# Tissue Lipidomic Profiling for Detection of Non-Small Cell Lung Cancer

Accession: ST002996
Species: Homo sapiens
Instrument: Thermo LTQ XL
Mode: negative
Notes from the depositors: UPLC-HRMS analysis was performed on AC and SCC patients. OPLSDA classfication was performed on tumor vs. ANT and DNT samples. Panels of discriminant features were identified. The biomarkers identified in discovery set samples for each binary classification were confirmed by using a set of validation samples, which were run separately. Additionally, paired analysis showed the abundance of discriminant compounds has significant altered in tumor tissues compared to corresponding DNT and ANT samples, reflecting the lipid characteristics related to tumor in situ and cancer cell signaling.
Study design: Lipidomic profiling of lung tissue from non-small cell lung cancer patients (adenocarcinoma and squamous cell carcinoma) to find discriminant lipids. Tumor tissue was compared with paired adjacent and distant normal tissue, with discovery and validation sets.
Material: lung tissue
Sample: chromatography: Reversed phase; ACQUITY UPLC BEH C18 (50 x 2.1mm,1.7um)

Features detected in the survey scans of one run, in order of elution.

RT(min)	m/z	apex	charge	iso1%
5.22	216.0041	3.8e4	-	-
5.24	745.5548	1.4e5	-	-
5.24	159.0648	7.2e4	-	-
5.24	174.9870	6.1e4	-	-
5.24	230.0308	5.2e4	-	-
5.24	137.0340	5.2e4	-	-
5.24	780.4789	3.3e4	-	-
5.27	862.5419	3.8e5	1	26
5.27	788.5199	1.3e5	-	-
5.27	239.0587	1.3e5	-	-
5.27	895.4417	1.2e5	-	-
5.27	196.9830	7.2e4	-	-
5.27	206.0195	5.4e4	-	-
5.27	149.0080	3.6e4	-	-
5.27	149.9817	3.2e4	-	-
5.29	893.5531	9.7e4	-	-
5.29	878.2155	7.9e4	-	-
5.29	459.3260	6.4e4	-	-
5.31	838.5596	9.4e4	-	-
5.31	505.3312	7.1e4	-	-
5.31	765.5185	5.1e4	-	-
5.31	112.0024	4.2e4	-	-
5.31	830.4950	3.2e4	-	-
5.31	240.9995	3.1e4	-	-
5.35	763.5600	3.1e5	1	59
5.35	845.4261	3.1e5	1	56
5.35	367.2632	1.2e5	-	-
5.35	920.3833	1.0e5	-	-
5.35	888.5375	6.9e4	-	-
5.35	917.3823	6.8e4	-	-
5.35	150.0010	5.2e4	-	-
5.35	121.0391	4.3e4	-	-
5.35	221.0303	4.1e4	-	-
5.35	138.0082	3.6e4	-	-
5.35	140.0238	3.3e4	-	-
5.35	163.0386	2.9e4	-	-
5.37	923.3833	1.5e5	1	43
5.37	921.3825	1.2e5	1	80
5.37	919.3820	7.4e4	-	-
5.37	843.4719	5.7e4	-	-
5.37	294.1783	5.7e4	-	-
5.37	886.4285	5.4e4	-	-
5.37	201.1119	3.3e4	-	-
5.37	162.9811	3.0e4	-	-
5.39	745.5723	1.3e5	-	-
5.39	733.4826	7.4e4	-	-
5.39	186.3767	6.0e4	-	-
5.39	149.0229	5.0e4	-	-
5.39	221.1536	4.5e4	-	-
5.39	155.0346	3.9e4	-	-
5.39	140.0103	3.6e4	-	-
5.39	109.0027	3.6e4	-	-
5.39	913.4847	3.5e4	-	-
5.39	127.9722	3.2e4	-	-
5.42	816.4880	9.3e4	-	-
5.42	233.1537	6.4e4	-	-
5.42	1173.7596	5.8e4	-	-
5.42	255.2322	4.6e4	-	-
5.42	157.0855	4.2e4	-	-
5.42	460.3294	3.8e4	-	-
5.42	197.0091	3.6e4	-	-
5.42	183.0034	3.6e4	-	-
5.44	834.5637	2.1e5	1	66
5.44	813.4877	8.4e4	1	75
5.44	791.5480	5.1e4	-	-
5.44	840.5293	4.0e4	-	-
5.44	297.2425	3.7e4	-	-
5.44	112.9976	2.8e4	-	-
5.46	918.5459	8.7e4	-	-
5.46	269.2116	5.6e4	-	-
5.46	116.0336	5.4e4	-	-
5.46	145.0854	3.6e4	-	-
5.46	283.1907	3.4e4	-	-
5.50	776.5221	3.6e5	1	46
5.50	808.5490	2.9e5	1	55
5.50	815.4867	1.1e5	-	-
5.50	204.9558	9.2e4	-	-
5.50	771.4427	6.9e4	-	-
5.50	119.0234	6.2e4	-	-
5.50	872.4460	5.6e4	-	-
5.50	127.0133	4.4e4	-	-
5.50	338.1969	3.7e4	-	-
5.50	113.0592	3.5e4	-	-
5.50	325.2167	3.2e4	-	-
5.52	712.4908	4.8e5	1	46
5.52	163.9068	3.5e4	-	-
5.52	313.2377	3.4e4	-	-
5.52	783.5347	2.8e4	-	-
5.54	158.0808	6.2e4	-	-
5.54	215.9926	4.2e4	-	-
5.54	143.0698	4.2e4	-	-
5.54	134.0344	4.1e4	-	-
5.54	157.0140	3.8e4	-	-
5.57	173.0805	9.3e4	-	-
5.57	873.4541	4.9e4	-	-
5.57	778.5313	4.5e4	-	-
5.57	754.5066	4.1e4	-	-
5.57	209.0655	3.7e4	-	-
5.57	311.2010	3.6e4	-	-
5.57	180.9718	3.0e4	-	-
5.57	163.0231	2.9e4	-	-
5.59	814.5598	3.0e5	-	-
5.59	902.5900	1.2e5	1	57
5.59	839.5052	6.5e4	-	-
5.61	836.5795	3.6e5	1	59
5.61	145.0491	7.7e4	-	-
5.61	122.0060	4.2e4	-	-
5.61	839.5613	4.2e4	-	-
5.64	1068.6674	1.5e5	1	73
5.64	699.4755	6.0e4	-	-
5.64	131.0333	4.5e4	-	-
5.66	132.8662	1.4e5	-	-
5.66	134.8634	6.6e4	-	-
5.66	171.1012	4.4e4	-	-
5.68	129.0541	8.8e4	-	-
5.71	815.5567	2.9e5	1	75
5.71	810.5644	2.5e5	1	35
5.71	544.4487	1.4e5	1	35
5.71	818.5162	8.3e4	-	-
5.73	766.5011	2.2e5	-	-
5.73	137.0228	1.2e5	-	-
5.75	622.4653	2.8e5	1	48
5.75	737.5354	2.6e5	1	46
5.75	803.5409	2.1e5	1	33
5.75	186.8925	1.5e5	-	-
5.75	792.5164	1.1e5	-	-
5.75	187.1432	7.2e4	-	-
5.75	187.6333	6.4e4	-	-
5.75	281.2481	5.5e4	-	-
5.78	773.6081	3.4e5	1	49
5.78	819.5165	3.4e5	-	-
5.78	820.5708	1.2e5	-	-
5.78	806.5326	1.0e5	-	-
5.78	791.5911	1.0e5	-	-
5.78	732.4924	8.0e4	-	-
5.78	225.0604	5.3e4	-	-
5.80	690.5057	3.2e5	1	39
5.80	897.5466	2.6e5	-	-
5.80	864.5381	1.8e5	-	-
5.80	186.8805	1.1e5	-	-
5.82	570.4648	4.5e5	1	52
5.82	743.4841	3.1e5	-	-
5.82	597.4832	2.7e5	-	-
5.82	193.3845	1.9e5	-	-
5.82	193.6353	8.9e4	-	-
5.82	121.9979	8.4e4	-	-
5.85	768.5160	1.4e5	-	-
5.85	782.5306	1.0e5	-	-
5.85	158.9740	6.8e4	-	-
5.85	123.9004	5.6e4	-	-
5.87	729.5069	3.2e5	1	39
5.87	534.4879	1.4e5	-	-
5.87	812.5788	8.7e4	-	-
5.89	826.4779	2.6e5	1	57
5.93	773.5894	5.4e5	-	-
5.93	847.5313	4.2e5	1	55
5.93	791.4866	4.2e5	1	55
5.93	790.5354	4.1e5	1	51
5.93	766.5378	3.0e5	1	75
5.93	830.5693	2.7e5	-	-
5.93	894.5457	1.8e5	-	-
5.93	685.4803	1.5e5	-	-
5.93	717.5276	1.2e5	-	-
5.93	206.6412	1.2e5	-	-
5.93	159.0297	8.0e4	-	-
5.93	724.5055	7.0e4	-	-
5.95	119.0234	8.8e4	-	-
5.95	206.8921	5.4e4	-	-
5.95	115.0384	5.0e4	-	-
5.97	122.0231	1.2e5	-	-
5.97	101.0624	7.2e4	-	-
5.97	101.0608	6.9e4	-	-
5.97	126.0010	5.0e4	-	-
6.00	165.0394	4.6e5	-	-
6.00	817.5021	2.1e5	1	53
6.00	840.5386	1.3e5	-	-
6.00	119.0064	9.1e4	-	-
6.00	786.5647	8.1e4	-	-
6.00	138.0180	7.4e4	-	-
6.00	895.5514	7.1e4	-	-
6.00	144.0188	7.0e4	-	-
6.00	187.9405	7.0e4	-	-
6.00	242.1752	5.2e4	-	-
6.00	159.0015	3.5e4	-	-
6.02	313.0777	5.3e5	1	17
6.02	239.0588	4.2e5	-	-
6.02	223.0273	3.3e5	-	-
6.02	716.5223	2.7e5	-	-
6.02	149.0080	2.2e5	-	-
6.02	726.5083	1.1e5	-	-
6.04	835.5673	2.5e5	-	-
6.04	224.0202	1.1e5	-	-
6.04	211.0353	9.1e4	-	-
6.04	204.0038	7.8e4	-	-
6.04	194.1372	7.0e4	-	-
6.04	166.0392	5.4e4	-	-
6.07	776.4689	1.5e5	-	-
6.07	160.0138	7.8e4	-	-
6.07	229.0244	7.5e4	-	-
6.07	164.9927	7.3e4	-	-
6.07	129.0177	5.5e4	-	-
6.09	207.9988	8.6e4	-	-
6.11	860.5782	8.7e4	-	-
6.11	158.0345	5.6e4	-	-
6.14	781.5362	1.0e5	-	-
6.14	155.0348	4.5e4	-	-
6.16	878.5903	5.2e5	1	67
6.16	846.5863	1.9e5	-	-
6.16	177.0039	7.9e4	-	-
6.18	133.0126	3.5e5	-	-
6.18	802.6230	3.1e5	-	-
6.18	200.6412	2.0e5	-	-
6.18	794.5334	1.9e5	-	-
6.18	802.4603	1.8e5	-	-
6.18	742.5033	1.4e5	-	-
6.18	659.5128	1.2e5	-	-
6.18	129.0541	6.7e4	-	-
6.22	116.0237	1.1e5	-	-
6.22	157.0140	5.2e4	-	-
6.24	699.4958	4.9e5	1	37
6.24	735.5173	3.5e5	1	40
6.24	200.8920	1.2e5	-	-
6.26	820.5479	3.2e5	-	-
6.26	745.5644	1.5e5	-	-
6.26	803.4989	1.3e5	-	-
6.26	839.5470	1.3e5	-	-
6.26	148.0137	6.2e4	-	-
6.29	787.5493	3.6e5	-	-
6.29	792.5272	2.2e5	1	61
6.29	770.5343	1.2e5	-	-
6.29	866.5555	1.1e5	-	-
6.29	818.5448	1.1e5	-	-
6.29	845.5501	1.1e5	-	-
6.29	188.0200	6.1e4	-	-
6.31	764.5465	4.2e5	1	41
6.31	871.5353	1.4e5	-	-
6.31	896.5624	1.0e5	-	-
6.31	208.8843	4.3e4	-	-
6.33	744.5624	3.9e5	-	-
6.33	819.5481	1.1e5	-	-
6.33	115.9191	5.8e4	-	-
6.37	885.4755	2.4e5	1	84
6.37	221.3887	2.0e5	-	-
6.37	863.5966	2.0e5	-	-
6.37	708.4957	1.9e5	1	34
6.37	802.4954	1.9e5	-	-
6.37	885.4327	1.8e5	-	-
6.37	221.6396	1.1e5	-	-
6.37	208.0252	9.0e4	-	-
6.37	196.9830	8.7e4	-	-
6.37	159.0648	8.1e4	-	-
6.41	735.5004	2.0e5	-	-
6.41	106.0030	1.3e5	-	-
6.44	169.9982	6.9e4	-	-
6.46	862.5920	2.6e5	-	-
6.46	204.0038	7.0e4	-	-
6.48	689.4951	2.2e5	-	-
6.48	734.5324	1.8e5	-	-
6.48	767.5294	1.8e5	-	-
6.48	176.9927	1.0e5	-	-
6.48	161.9931	8.4e4	-	-
6.48	187.1316	6.2e4	-	-
6.51	133.9980	5.3e5	-	-
6.51	768.5528	1.7e5	-	-
6.51	747.4270	1.2e5	-	-
6.51	173.9931	9.0e4	-	-
6.51	211.0358	9.0e4	-	-
6.51	163.0022	5.6e4	-	-
6.53	160.0137	7.8e4	-	-
6.53	177.0039	7.1e4	-	-
6.53	248.9721	6.6e4	-	-
6.53	113.0228	5.2e4	-	-
6.55	688.4905	5.1e5	-	-
6.55	734.5352	1.3e5	-	-
6.55	554.4775	7.4e4	-	-
6.58	696.4947	2.2e5	1	52
6.58	186.8805	1.3e5	-	-
6.58	194.0095	6.4e4	-	-
6.60	141.0191	8.0e4	-	-
6.60	145.0491	7.8e4	-	-
6.62	747.4465	2.5e5	-	-
6.62	839.5525	1.4e5	-	-
6.69	138.0180	8.5e4	-	-
6.69	218.0095	6.1e4	-	-
6.73	838.5459	5.3e5	-	-
6.73	222.0145	1.1e5	-	-
6.73	122.0231	9.3e4	-	-
6.73	857.6023	8.9e4	-	-
6.73	176.9928	8.6e4	-	-
6.73	147.0014	8.6e4	-	-
6.73	116.0337	7.1e4	-	-
6.73	271.2272	6.9e4	-	-
6.75	835.5750	8.2e4	-	-
6.75	186.6293	4.4e4	-	-
6.76	736.5488	1.9e5	1	40
6.76	594.5091	1.2e5	-	-
6.76	169.0856	5.4e4	-	-
6.80	129.0541	8.0e4	-	-
6.80	182.0175	6.4e4	-	-
6.80	215.0198	6.0e4	-	-
6.82	760.5478	4.0e5	-	-
6.82	895.5687	2.5e5	-	-
6.82	866.5895	9.7e4	-	-
6.82	248.9724	4.4e4	-	-
6.83	747.4578	8.1e4	-	-
6.83	808.5496	6.3e4	-	-
6.83	204.9877	5.9e4	-	-
6.83	890.5671	5.8e4	-	-
6.83	208.0253	5.4e4	-	-
6.87	177.0040	7.5e4	-	-
6.87	119.0234	6.0e4	-	-
6.89	231.9306	3.9e5	-	-
6.89	717.5147	2.8e5	-	-
6.89	896.5718	1.6e5	1	64
6.89	164.9927	1.3e5	-	-
6.89	773.4583	1.3e5	-	-
6.89	773.4710	8.1e4	-	-
6.89	160.0137	7.4e4	-	-
6.89	149.9752	4.6e4	-	-
6.91	193.3845	5.6e4	-	-
6.94	740.4536	6.8e4	-	-
6.94	779.5487	5.9e4	-	-
6.96	808.5104	1.4e5	-	-
6.96	819.5172	1.3e5	-	-
6.96	870.5508	7.1e4	-	-
6.96	185.0806	4.8e4	-	-
6.96	185.1319	3.8e4	-	-
6.96	134.0457	3.6e4	-	-
6.98	910.5847	7.6e4	-	-
6.98	225.0605	6.3e4	-	-
6.98	294.1783	5.7e4	-	-
6.98	231.9989	5.6e4	-	-
6.98	784.5465	5.1e4	-	-
6.98	297.2426	3.9e4	-	-
7.01	884.5685	2.5e5	-	-
7.01	763.5666	1.7e5	-	-
7.01	786.4523	1.4e5	-	-
7.01	196.6333	6.9e4	-	-
7.01	873.5466	5.7e4	-	-
7.01	221.0238	5.6e4	-	-
7.01	143.0699	5.1e4	-	-
7.03	187.9405	2.4e5	-	-
7.03	748.5731	2.3e5	-	-
7.03	207.9987	1.2e5	-	-
7.03	755.5420	7.5e4	-	-
7.03	783.5186	7.1e4	-	-
7.03	699.4964	6.8e4	-	-
7.03	215.0197	6.0e4	-	-
7.03	213.9881	4.1e4	-	-
7.05	136.9977	1.8e5	-	-
7.08	762.5626	3.3e5	-	-
7.08	731.5220	1.1e5	1	46
7.08	192.0217	8.2e4	-	-
7.08	146.0343	6.4e4	-	-
7.08	135.9693	3.9e4	-	-
7.08	112.0024	3.8e4	-	-
7.08	149.0229	3.4e4	-	-
7.10	133.9980	5.3e5	-	-
7.10	207.0499	5.5e4	-	-
7.12	864.6078	2.1e5	1	58
7.12	121.9979	8.2e4	-	-
7.12	150.0010	5.3e4	-	-
7.12	793.5001	5.2e4	-	-
7.12	815.5544	4.2e4	-	-
7.15	819.5834	8.3e4	-	-
7.15	127.0385	3.9e4	-	-
7.17	269.2115	7.6e4	-	-
7.17	233.1537	7.4e4	-	-
7.17	781.5351	5.8e4	-	-
7.17	111.0071	5.1e4	-	-
7.19	824.5795	2.2e5	-	-
7.19	843.5924	6.8e4	-	-
7.19	794.5342	5.8e4	-	-
7.19	116.9269	3.0e4	-	-
7.22	238.8907	6.1e4	-	-
7.22	236.1044	6.1e4	-	-
7.22	794.5654	5.2e4	-	-
7.22	125.0228	3.9e4	-	-
7.22	130.0493	3.8e4	-	-
7.24	880.6014	4.9e5	1	54
7.24	171.1013	5.6e4	-	-
7.24	834.5662	4.5e4	-	-
7.24	144.0651	3.6e4	-	-
7.26	213.0042	8.2e4	-	-
7.26	218.0094	6.6e4	-	-
7.26	459.3257	5.9e4	-	-
7.26	135.0184	5.5e4	-	-
7.26	159.0014	5.5e4	-	-
7.28	121.0027	4.6e5	-	-
7.28	132.8662	9.0e4	-	-
7.28	303.2323	7.5e4	-	-
7.28	863.5971	5.6e4	-	-
7.28	234.0146	5.2e4	-	-
7.28	171.0186	5.1e4	-	-
7.28	201.1120	5.1e4	-	-
7.30	293.1751	2.2e5	-	-
7.30	271.2272	7.6e4	-	-
7.30	816.5156	5.8e4	-	-
7.30	423.3264	5.5e4	-	-
7.31	128.0337	1.4e5	-	-
